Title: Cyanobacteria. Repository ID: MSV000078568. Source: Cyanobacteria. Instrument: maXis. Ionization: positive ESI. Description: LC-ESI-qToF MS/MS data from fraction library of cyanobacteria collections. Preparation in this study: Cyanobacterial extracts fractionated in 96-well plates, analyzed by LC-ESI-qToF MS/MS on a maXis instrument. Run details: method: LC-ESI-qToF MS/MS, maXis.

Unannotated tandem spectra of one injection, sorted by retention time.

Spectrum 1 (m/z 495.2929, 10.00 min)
166.094 11
178.951 12
226.950 25
242.275 11
251.801 11
288.918 15
332.831 15
362.927 17
372.710 11
389.419 12
390.311 11
419.070 12
460.027 11
495.299 999

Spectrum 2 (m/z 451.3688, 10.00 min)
195.121 50
270.282 37
313.171 37
339.205 52
341.231 47
357.062 52
370.243 40
371.220 52
387.242 39
413.267 115
431.846 42
437.040 39
449.298 47
451.375 999

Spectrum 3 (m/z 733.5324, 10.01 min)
106.950 573
242.933 573
263.112 621
330.247 682
341.246 621
350.228 585
413.252 999
419.254 536
430.905 926
461.732 731
541.218 573
652.409 548
729.596 755
731.491 682

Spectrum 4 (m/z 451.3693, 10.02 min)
207.102 438
215.141 359
226.950 999
281.191 342
298.075 342
312.362 394
334.817 412
381.309 333
413.275 788
414.274 359
436.417 377
442.286 359
449.338 482
449.422 482

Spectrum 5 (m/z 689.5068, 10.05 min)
158.960 53
171.074 54
227.131 70
257.007 63
268.965 59
313.157 59
393.238 54
405.220 52
537.479 61
553.062 53
618.581 77
670.535 72
673.750 61
689.515 999

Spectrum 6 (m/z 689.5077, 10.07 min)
145.000 943
158.957 832
197.982 814
271.068 925
297.278 888
313.277 999
353.124 925
364.225 851
434.224 869
449.413 907
619.621 907
685.481 925
686.401 795
687.436 795

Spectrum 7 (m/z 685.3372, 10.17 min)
225.114 242
226.948 158
284.988 94
330.142 115
357.051 206
427.106 208
429.105 443
527.325 190
614.029 98
638.262 94
647.472 119
681.363 114
682.653 102
683.351 999

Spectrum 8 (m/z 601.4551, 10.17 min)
171.003 373
212.147 509
226.836 490
226.950 999
273.149 509
354.172 545
366.800 400
431.007 391
436.391 409
453.706 391
469.782 454
539.206 400
587.425 409
599.381 418

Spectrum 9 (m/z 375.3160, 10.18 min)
120.092 711
137.093 807
143.088 749
214.161 788
279.115 922
295.092 999
308.885 673
316.766 807
333.002 711
334.358 730
358.293 807
368.950 711

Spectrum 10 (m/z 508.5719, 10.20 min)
179.143 76
184.890 80
184.978 78
206.083 88
232.133 126
239.061 93
256.264 127
270.318 103
290.169 116
403.279 88
505.302 88
505.544 99
506.360 86
508.578 999

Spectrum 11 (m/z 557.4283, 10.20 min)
190.094 599
280.031 826
280.084 680
281.087 639
282.099 999
333.187 693
351.200 626
365.186 573
385.134 706
510.249 599
553.872 720
554.877 666
555.391 639
555.831 746

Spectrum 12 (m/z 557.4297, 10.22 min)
226.950 113
233.117 88
242.874 97
288.918 105
304.163 89
359.216 91
366.164 86
470.364 91
548.270 105
554.326 86
554.546 93
554.871 98
555.432 84
557.437 999

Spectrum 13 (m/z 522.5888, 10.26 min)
119.086 20
184.890 27
252.877 23
255.017 20
268.300 16
270.318 37
289.180 26
320.865 39
386.847 17
388.840 22
452.388 17
488.334 19
520.580 48
522.595 999

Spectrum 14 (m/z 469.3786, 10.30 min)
192.061 104
194.246 86
217.791 92
391.286 90
424.194 102
430.486 82
443.340 88
465.434 108
466.311 100
466.536 405
466.805 98
467.281 84
467.535 362
469.383 999

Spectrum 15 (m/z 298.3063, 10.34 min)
103.929 195
107.084 200
135.968 178
168.008 235
184.888 999
200.091 169
210.941 200
247.155 169
252.874 247
255.195 174
257.247 230
265.249 321
270.276 200
296.291 178

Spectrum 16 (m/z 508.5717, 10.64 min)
226.947 663
228.017 803
229.017 411
256.296 383
257.275 532
270.320 616
284.333 420
308.329 429
346.787 588
356.881 392
375.736 467
451.770 420
489.804 392
506.320 999

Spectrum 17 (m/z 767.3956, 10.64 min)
226.950 453
242.105 411
251.123 538
309.170 687
431.243 581
498.898 404
511.167 999
513.171 985
514.152 489
634.899 397
644.477 397
691.109 390
723.380 595
765.524 900

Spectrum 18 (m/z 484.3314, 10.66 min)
44.981 67
206.040 999
232.922 62
258.848 62
298.170 65
430.911 61
441.235 62
443.293 61
450.274 60
480.539 86
481.322 59
481.560 176
482.522 90
484.338 465

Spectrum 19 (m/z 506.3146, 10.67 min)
133.979 709
191.144 999
228.021 886
256.306 902
270.316 838
277.154 709
284.283 806
284.327 757
371.151 741
414.758 709
414.791 918
416.751 709
468.992 741
503.403 870

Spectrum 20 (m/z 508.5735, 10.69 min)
95.098 768
132.986 903
179.106 826
196.113 788
202.961 845
256.749 768
257.291 788
279.349 941
377.989 999
429.319 884
441.292 826
462.387 826
489.800 922
492.990 941

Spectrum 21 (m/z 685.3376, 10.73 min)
163.117 75
225.109 94
226.950 72
242.735 74
330.182 77
347.184 97
427.105 287
428.105 109
429.107 158
430.110 132
616.562 88
682.631 94
683.347 999
683.452 105

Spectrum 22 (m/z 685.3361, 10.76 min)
225.110 153
226.949 96
339.131 86
366.915 91
409.099 169
427.103 93
428.102 128
429.107 359
430.123 126
616.560 267
668.408 101
683.347 606
683.525 100
685.345 999

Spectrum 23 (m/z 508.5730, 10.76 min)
145.045 104
217.195 82
228.021 106
254.280 108
270.301 82
285.301 85
306.901 84
367.746 82
451.787 85
461.364 82
492.534 99
505.329 125
506.556 82
508.578 999

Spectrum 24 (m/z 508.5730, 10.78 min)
158.962 66
195.107 80
227.961 72
255.284 68
362.869 72
375.281 66
396.850 66
470.325 65
505.328 150
505.383 65
506.240 80
506.401 102
506.578 78
508.578 999

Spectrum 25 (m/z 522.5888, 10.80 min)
184.888 970
252.879 355
266.103 362
271.312 369
272.334 376
303.993 355
320.866 630
351.324 348
388.848 463
452.325 355
506.972 391
518.844 391
519.416 557
520.577 999

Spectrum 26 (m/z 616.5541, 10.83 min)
158.022 800
174.937 683
226.988 716
242.096 883
319.227 999
363.256 849
379.921 750
486.879 833
514.370 683
534.285 933
602.601 700
613.432 899
613.590 766
614.517 733

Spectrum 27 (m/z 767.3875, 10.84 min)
125.007 204
158.964 368
226.951 999
263.166 214
497.150 299
499.142 335
509.151 352
511.144 526
513.160 421
687.479 233
726.370 263
765.391 716
765.496 286
765.550 384

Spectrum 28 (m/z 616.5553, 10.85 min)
57.922 31
177.050 35
209.129 32
226.951 54
379.418 33
498.325 34
566.194 34
583.438 33
590.295 36
599.557 35
613.420 39
614.366 49
614.456 66
616.563 999

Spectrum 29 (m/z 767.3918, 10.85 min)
158.965 569
226.950 302
251.122 348
469.149 259
498.899 294
511.165 999
512.163 437
513.161 569
592.417 275
630.580 515
723.366 337
753.383 256
764.536 290
765.390 306

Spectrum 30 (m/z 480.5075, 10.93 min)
119.141 84
158.965 86
199.050 94
226.971 92
228.229 147
242.924 80
256.257 82
295.144 88
312.319 80
367.178 80
434.904 88
477.401 86
478.389 84
480.512 999

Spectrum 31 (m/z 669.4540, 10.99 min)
115.108 901
160.963 819
173.147 737
177.124 819
184.983 770
191.149 933
200.958 737
257.041 638
390.263 803
409.267 770
413.226 671
498.892 999
536.795 786
647.222 688

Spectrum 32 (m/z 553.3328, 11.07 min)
352.913 44
399.452 44
420.880 44
441.216 60
453.287 41
459.226 53
497.278 999
498.281 377
499.289 56
544.628 38
550.401 38
550.626 210
551.361 148
551.638 81

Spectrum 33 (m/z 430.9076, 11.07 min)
146.111 68
153.053 122
158.965 166
184.884 74
226.950 999
227.952 147
237.152 68
316.246 73
320.859 62
347.114 63
427.922 67
428.304 152
428.742 98
429.322 114

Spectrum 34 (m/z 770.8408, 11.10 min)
151.083 123
225.152 130
226.952 999
313.280 229
395.401 121
430.913 176
498.897 137
511.152 133
633.566 153
634.883 133
767.409 494
767.518 137
767.582 128
768.398 162

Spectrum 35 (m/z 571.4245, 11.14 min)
215.059 410
226.947 403
241.072 481
263.183 359
281.064 374
299.158 381
300.126 388
312.147 374
317.205 999
366.169 359
513.343 381
568.403 424
568.446 359
569.456 604

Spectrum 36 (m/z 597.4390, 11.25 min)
158.965 83
225.166 80
228.948 85
236.231 90
295.086 85
312.338 87
340.343 98
340.372 99
362.929 82
492.548 145
562.369 82
594.400 176
595.432 91
597.447 999

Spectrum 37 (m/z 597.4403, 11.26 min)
101.060 49
216.112 51
226.952 161
277.218 54
299.204 61
317.207 146
362.925 205
430.908 100
453.169 52
576.568 65
594.660 109
595.424 96
595.668 52
597.447 999

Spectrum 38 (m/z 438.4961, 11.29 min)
136.907 661
185.209 677
215.255 725
242.097 999
242.286 612
273.716 774
275.001 645
288.788 838
292.109 790
321.053 677
327.199 838
372.169 661
436.163 612
436.342 677

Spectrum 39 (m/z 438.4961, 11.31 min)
214.245 82
226.944 55
242.283 59
314.344 49
323.869 50
346.787 44
360.096 51
365.395 54
371.159 59
436.262 44
438.502 999

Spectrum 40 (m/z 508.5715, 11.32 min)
237.026 654
254.283 800
270.311 709
294.802 945
302.745 854
314.235 927
318.856 636
374.872 636
412.350 908
417.101 800
440.145 745
503.541 800
505.387 999
506.330 709

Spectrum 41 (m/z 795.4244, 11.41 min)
235.131 202
252.872 339
261.143 246
300.216 188
301.207 185
337.197 287
459.271 281
539.191 777
540.198 465
541.197 999
542.193 195
713.483 175
729.400 185
793.538 250

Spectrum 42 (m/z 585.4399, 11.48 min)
283.314 70
301.216 47
317.210 120
447.916 54
484.336 50
536.583 50
576.592 54
582.416 101
582.897 71
583.398 47
583.436 86
583.479 59
583.578 59
585.448 999

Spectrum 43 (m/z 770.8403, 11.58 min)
159.970 98
213.016 104
226.950 999
291.158 189
293.144 98
417.358 106
430.912 150
498.897 171
517.279 135
566.898 206
634.876 260
702.848 121
702.886 166
760.893 98

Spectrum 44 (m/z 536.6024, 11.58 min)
158.965 88
161.130 98
189.095 86
265.163 104
270.319 86
272.253 108
280.305 96
318.793 90
353.361 102
363.797 92
385.374 88
534.555 126
534.808 104
536.607 999

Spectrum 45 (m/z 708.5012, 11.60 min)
383.134 95
439.202 399
440.205 131
495.263 999
496.264 478
551.325 698
552.332 330
607.392 221
608.385 108
663.452 628
664.456 351
705.480 162
706.493 90
708.511 945

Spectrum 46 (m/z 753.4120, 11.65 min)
226.951 155
685.436 999
686.438 371
687.442 121
693.360 99
709.382 150
710.370 202
710.420 89
711.379 86
712.384 78
750.490 98
751.390 80
751.544 81
753.419 273

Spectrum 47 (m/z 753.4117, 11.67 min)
77.101 109
158.961 121
343.231 119
357.205 148
446.898 158
620.503 113
685.436 999
686.433 827
687.442 182
709.378 152
711.375 184
749.515 113
750.698 111
753.413 362

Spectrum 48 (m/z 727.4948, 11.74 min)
226.956 15
660.796 12
685.350 16
685.436 999
686.439 488
687.443 171
688.449 25
703.439 15
723.600 11
727.500 45

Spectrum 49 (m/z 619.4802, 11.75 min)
146.122 277
158.960 314
226.955 575
263.163 581
280.999 324
363.252 800
364.260 345
447.195 293
604.605 450
605.615 403
616.564 926
617.426 575
617.476 403
617.563 999

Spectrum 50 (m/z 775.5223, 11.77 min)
158.964 410
226.952 860
313.272 316
363.907 321
430.904 307
431.919 287
497.310 999
522.595 366
567.888 297
704.605 292
771.640 287
773.513 302
773.591 331
773.637 371

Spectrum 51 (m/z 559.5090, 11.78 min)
214.151 757
216.918 757
272.050 772
282.278 681
352.913 727
354.106 878
419.052 727
444.417 712
526.241 681
530.885 833
556.454 742
557.248 878
557.421 999
557.539 727

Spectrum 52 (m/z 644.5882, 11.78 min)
121.107 244
158.965 356
263.163 478
331.966 239
362.936 235
363.254 642
364.250 230
367.140 295
474.043 263
626.579 281
640.934 272
641.458 281
642.538 235
644.592 999

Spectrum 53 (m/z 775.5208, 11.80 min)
108.079 931
115.034 647
118.123 863
202.171 624
226.960 761
430.191 624
430.916 874
497.310 999
498.312 602
519.293 851
634.865 726
705.650 579
773.498 886
773.610 704

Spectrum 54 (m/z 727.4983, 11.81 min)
119.085 21
213.164 14
301.209 16
330.227 15
339.193 33
420.912 17
545.024 16
661.651 14
685.437 999
686.441 566
687.444 101
688.447 38
703.459 19
725.512 16

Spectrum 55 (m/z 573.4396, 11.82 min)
119.080 101
188.111 104
200.954 99
226.951 189
247.140 99
317.208 999
318.212 284
480.168 108
552.877 99
570.345 114
570.617 99
570.880 112
571.376 118
571.454 156

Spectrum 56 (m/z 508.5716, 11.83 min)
167.009 608
235.128 567
254.281 554
256.268 608
268.297 567
270.329 540
272.302 540
306.899 567
308.858 581
371.164 999
447.190 608
453.793 702
463.198 635
476.299 743

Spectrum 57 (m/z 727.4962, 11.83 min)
197.132 16
209.107 17
226.948 26
301.209 40
339.188 43
440.932 21
595.425 26
682.522 16
685.309 16
685.436 999
686.441 490
687.443 109
688.438 31
725.423 20

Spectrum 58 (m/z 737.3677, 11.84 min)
158.965 65
226.952 157
277.138 52
362.929 86
430.913 194
479.143 185
480.144 60
481.135 182
482.146 68
498.896 49
666.591 40
735.381 999
735.484 102
735.554 96

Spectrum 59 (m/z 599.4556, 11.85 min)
158.963 70
226.950 197
313.330 42
314.327 42
317.209 188
362.933 59
430.902 46
559.550 46
567.398 53
596.423 87
596.477 57
596.635 54
597.439 82
599.464 999

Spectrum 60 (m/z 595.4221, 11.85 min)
139.035 398
226.949 593
231.209 375
282.318 820
294.871 390
295.227 578
301.208 961
310.339 375
317.249 461
335.214 453
339.186 999
577.574 663
593.376 570
593.433 445

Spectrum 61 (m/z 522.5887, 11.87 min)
184.889 330
226.950 438
252.889 247
270.315 999
300.313 314
317.926 355
318.871 253
349.424 253
422.059 283
455.965 304
519.396 278
519.853 263
520.529 340
520.567 948

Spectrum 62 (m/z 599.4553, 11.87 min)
158.964 177
185.136 166
226.950 999
228.951 166
294.941 269
317.213 877
318.214 280
362.919 383
394.214 173
430.903 262
461.519 177
596.603 166
596.644 306
597.637 398

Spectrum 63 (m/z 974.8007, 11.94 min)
227.059 999
295.083 181
363.099 274
540.486 387
541.482 220
567.155 313
642.545 229
643.532 249
703.195 310
704.199 188
839.234 449
970.997 356
971.982 392
973.006 263

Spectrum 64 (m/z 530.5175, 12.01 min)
91.000 134
159.003 303
202.171 110
227.005 999
277.270 107
279.711 107
282.341 114
349.377 117
363.007 143
401.869 134
431.009 119
459.936 112
504.152 114
528.682 322

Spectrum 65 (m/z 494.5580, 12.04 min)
91.020 185
159.039 194
220.160 189
227.057 999
231.034 211
290.042 194
295.080 340
297.834 168
301.958 189
363.094 310
400.198 241
440.066 185
460.271 172
492.778 340

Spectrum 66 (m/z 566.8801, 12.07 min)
91.016 94
157.176 94
158.915 101
159.038 298
227.059 999
228.062 98
229.073 103
268.297 92
295.078 166
363.101 768
431.052 134
431.122 257
548.891 94
564.608 92

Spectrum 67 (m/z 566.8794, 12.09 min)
159.002 383
175.178 66
196.157 61
196.177 61
227.007 619
239.237 64
268.299 59
295.009 167
363.013 999
431.021 590
432.016 86
499.020 64
530.656 64
563.478 71

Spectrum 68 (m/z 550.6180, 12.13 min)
104.912 84
165.085 90
171.121 94
275.206 102
410.200 94
413.023 84
508.458 114
508.543 999
508.920 96
509.551 323
547.375 88
548.580 143
548.845 123
550.625 345

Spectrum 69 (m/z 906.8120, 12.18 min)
158.963 198
226.950 999
294.938 248
318.212 164
362.924 537
430.920 420
498.897 232
566.888 188
579.217 246
580.222 155
629.251 248
634.875 234
702.871 499
770.855 293

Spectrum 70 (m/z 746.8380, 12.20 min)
184.132 42
226.946 53
282.280 44
303.005 38
305.219 44
368.877 43
543.921 42
693.352 74
695.133 38
708.483 37
709.379 999
710.381 253
711.384 177
746.831 105

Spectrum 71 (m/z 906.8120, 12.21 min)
158.964 165
226.950 999
294.937 127
317.216 105
362.921 125
430.917 123
535.241 112
579.226 114
629.259 153
634.875 312
702.861 131
770.850 312
837.474 135
838.484 110

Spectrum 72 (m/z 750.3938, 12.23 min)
226.951 35
493.149 59
495.157 38
569.257 26
616.558 28
695.359 27
696.355 35
709.381 999
710.384 508
711.380 489
712.380 240
713.384 43
747.853 36
750.399 113

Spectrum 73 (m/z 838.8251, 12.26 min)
158.963 210
209.008 103
226.952 999
294.938 159
313.252 109
362.930 260
363.204 103
430.912 431
498.900 195
566.886 418
581.232 126
583.246 232
634.874 139
702.861 274

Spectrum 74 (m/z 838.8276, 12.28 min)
158.963 133
207.102 103
226.952 999
256.101 96
294.940 178
362.929 191
430.913 181
498.901 90
566.891 425
583.240 107
583.257 90
634.883 167
635.881 120
702.861 256

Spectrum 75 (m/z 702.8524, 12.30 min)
107.088 84
158.965 287
226.952 828
227.951 124
345.162 146
361.132 97
362.931 412
430.913 999
431.924 127
498.900 224
566.885 340
576.369 87
698.734 82
699.500 88

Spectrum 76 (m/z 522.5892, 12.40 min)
184.890 12
240.269 9
270.313 22
271.314 10
277.008 8
322.312 8
350.071 9
362.929 8
424.764 9
519.500 9
519.826 8
520.518 15
520.576 24
522.595 999

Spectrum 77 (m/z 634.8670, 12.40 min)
48.962 98
123.089 108
158.966 243
159.967 112
222.091 98
226.951 804
227.258 100
227.953 120
262.253 100
362.924 999
430.913 782
498.908 165
632.616 114
633.308 108

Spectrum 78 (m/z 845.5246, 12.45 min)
158.964 177
311.033 77
339.301 80
430.914 129
497.307 147
498.310 138
618.511 101
777.547 999
778.554 486
779.561 166
780.555 93
799.537 90
807.990 91
842.540 91

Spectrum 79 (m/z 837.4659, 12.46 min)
158.960 120
226.952 999
329.023 109
362.928 206
430.914 183
498.906 170
566.893 245
583.241 133
624.829 94
634.877 222
702.862 216
768.029 84
770.845 147
837.477 203
